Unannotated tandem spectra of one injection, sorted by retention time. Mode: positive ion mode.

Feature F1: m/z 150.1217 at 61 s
strong (>30%): 135.105
medium (5-30%): 120.082 134.941 122.093 134.098 116.929 136.107 136.126 122.109 121.077 132.080 136.078

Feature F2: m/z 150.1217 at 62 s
strong (>30%): 135.103
medium (5-30%): 134.096 136.107 120.082 107.052 92.051 150.124 116.052 94.072 134.943 133.054 122.023
weak (<5%): 138.058 136.038

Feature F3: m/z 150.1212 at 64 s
strong (>30%): 135.105
medium (5-30%): 134.096 120.082 150.125 136.105 106.068 121.079 107.076 122.014 84.965 115.051 116.933 134.943 104.005 139.002 117.133

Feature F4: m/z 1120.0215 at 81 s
strong (>30%): 199.058 944.000
medium (5-30%): 200.054 945.030 943.987 944.974 921.972 947.349 591.690

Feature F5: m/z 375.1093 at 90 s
strong (>30%): 199.055
medium (5-30%): 160.921 200.063 188.032 312.384 173.019 267.265 260.072 282.899 233.896 222.892 258.995 223.921 295.899 101.951 220.915 197.115 319.917

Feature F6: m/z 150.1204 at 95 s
strong (>30%): 135.103 134.096
medium (5-30%): 118.070 136.108 105.053 116.989 117.055 116.928 120.084 106.063 134.940 123.102 132.998 131.002
weak (<5%): 132.082

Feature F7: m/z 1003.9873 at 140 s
strong (>30%): 943.990
medium (5-30%): 865.839 317.115 792.464 867.848 944.988 946.002 949.052 928.522 948.740

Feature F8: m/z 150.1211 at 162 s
strong (>30%): 135.104
medium (5-30%): 134.095 150.125 136.108 120.080 95.073 122.021 135.142 94.062 117.055 106.067 119.075 148.114 116.933 93.069 118.063
weak (<5%): 135.896 134.947

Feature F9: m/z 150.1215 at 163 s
strong (>30%): 135.104 134.096
medium (5-30%): 120.082 150.125 136.108 122.095 94.082 133.088 114.925 131.080 132.996 107.084 108.992 118.065 91.051 116.934 93.073 137.080

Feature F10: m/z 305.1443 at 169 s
strong (>30%): 235.045 183.058 186.054 165.019 159.051 178.999 236.910 199.024 198.913 149.012 200.032 206.241 197.057 196.097 213.038 217.034 263.908 131.977

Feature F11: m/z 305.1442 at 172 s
strong (>30%): 171.987 120.081 121.099 166.979 164.986 105.108 153.992 185.046 146.986 165.025 303.140 105.066 117.004 157.891 204.080 262.243 270.097 143.091

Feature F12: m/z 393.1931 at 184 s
strong (>30%): 112.050 258.982 351.397 271.095 195.092 226.957 151.077 258.879 169.019 222.037 391.137 224.067 136.064 179.001 256.072 213.050 345.069 391.192

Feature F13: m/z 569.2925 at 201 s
strong (>30%): 521.758 254.041 291.048 444.108 241.125 232.951 312.078 437.136 151.040 109.079 170.084 325.172 277.095 446.262 140.065 369.077 464.124 299.154

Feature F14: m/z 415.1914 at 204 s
strong (>30%): 219.099 237.108
medium (5-30%): 220.101 238.120
weak (<5%): 266.050 172.052 221.114 222.073 258.915 199.073 213.115 282.974 191.080 284.919 221.089 261.055 241.082 217.133

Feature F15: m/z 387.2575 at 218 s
strong (>30%): 205.130
medium (5-30%): 178.119 206.132 179.124
weak (<5%): 137.054 187.068 133.104 225.061 306.106 204.868 263.941 274.973 191.079 117.066 219.881 223.141 97.105 165.004

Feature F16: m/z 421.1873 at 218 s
strong (>30%): 349.182 239.124 331.174
medium (5-30%): 241.073 261.118 393.157 303.972 339.015 208.020 331.903 241.101 151.077 333.170 197.085 213.043 234.015 240.912 113.064

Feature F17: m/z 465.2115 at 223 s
strong (>30%): 393.208
medium (5-30%): 234.079 375.203 463.259 373.126 230.005 330.078 232.095 207.116 251.006 155.105 188.068 331.171 183.107 233.080 267.051 281.102 349.114

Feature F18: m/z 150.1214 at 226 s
strong (>30%): 135.103 134.096
medium (5-30%): 120.079 136.107 107.068
weak (<5%): 118.063 90.977 110.064 133.085 121.083 134.122 106.065 115.058 91.055 148.113 122.089 108.086 138.011

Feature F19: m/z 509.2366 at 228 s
strong (>30%): 437.233 251.122 267.154 197.079 357.967 506.255 295.174 379.973 381.355 104.105 309.079 309.128 423.279 295.136 335.021 465.282 277.012 350.096

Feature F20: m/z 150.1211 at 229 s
strong (>30%): 135.104 134.095
medium (5-30%): 136.108 120.081 91.055 94.061 91.074 107.074 121.095 106.066 104.048 122.100 104.007
weak (<5%): 115.053 148.107 137.024 136.022

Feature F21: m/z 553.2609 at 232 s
strong (>30%): 481.261 349.029 254.045 338.136 339.139 370.390 206.115 315.085 238.011 117.994 132.066 482.250 293.055 296.057 307.015 246.848 349.817 443.941

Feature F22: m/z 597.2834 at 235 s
strong (>30%): 196.010 165.060 243.064 477.285 409.102 207.062 350.834 371.022 228.131 347.153 366.932 469.124 381.184 595.147 329.861 177.047 303.115 277.175

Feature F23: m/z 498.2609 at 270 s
strong (>30%): 184.071 104.106
medium (5-30%): 185.078 297.205 165.029 248.075 267.151 496.172 174.072 197.123 333.067 190.966 125.000 263.178 346.171 441.202 496.315 176.140

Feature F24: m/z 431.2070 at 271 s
strong (>30%): 315.141 105.072 237.081 139.091 213.018 161.091 237.980 285.994 364.888 201.109 260.059 199.107 109.098 133.063 257.096 204.985 217.083 343.105

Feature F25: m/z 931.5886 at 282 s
strong (>30%): 466.317 430.293 412.285 448.305 467.322
medium (5-30%): 431.297 449.311 413.285 338.249 432.298 468.317 757.936 864.500 337.248 708.240 504.270 414.286 530.116

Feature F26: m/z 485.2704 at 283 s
strong (>30%): 412.283 430.294
medium (5-30%): 483.289 413.257 448.314 337.247 104.102 469.306 203.157 239.176 336.180 362.034 147.113 155.113 304.223 338.205 377.085 411.174

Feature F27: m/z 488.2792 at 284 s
strong (>30%): 471.294 470.285 139.105 376.911 372.058 187.114 184.077 206.945 370.092 470.246 121.099 240.131 393.404 249.142 265.067 421.177 453.154 335.995

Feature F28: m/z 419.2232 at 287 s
strong (>30%): 221.115 143.089
medium (5-30%): 289.076 240.903 359.132 303.996 265.109 399.192 111.983 140.947 154.887 381.157 417.225 176.082 305.132 180.074 222.121 402.232

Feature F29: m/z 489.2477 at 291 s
strong (>30%): 373.192 329.171 193.118 374.188 258.163 108.081 259.017 323.885 165.816 241.141 323.126 105.070 449.240 135.077 140.959 234.091 114.056 215.173

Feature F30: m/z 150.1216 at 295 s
strong (>30%): 135.103
medium (5-30%): 134.096 120.080 136.109 121.084
weak (<5%): 94.067 117.059 105.055 134.866 119.073 108.086 91.066 120.959 133.090 122.095 115.051 106.070 139.101

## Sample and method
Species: Acropora yongei
MS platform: maXis
Preparation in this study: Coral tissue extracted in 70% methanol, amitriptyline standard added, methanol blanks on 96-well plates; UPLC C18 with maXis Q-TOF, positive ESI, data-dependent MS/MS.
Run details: method: C18 UPLC, positive ESI, maXis Q-TOF; material: coral tissue extract; extract: 70% methanol
Study: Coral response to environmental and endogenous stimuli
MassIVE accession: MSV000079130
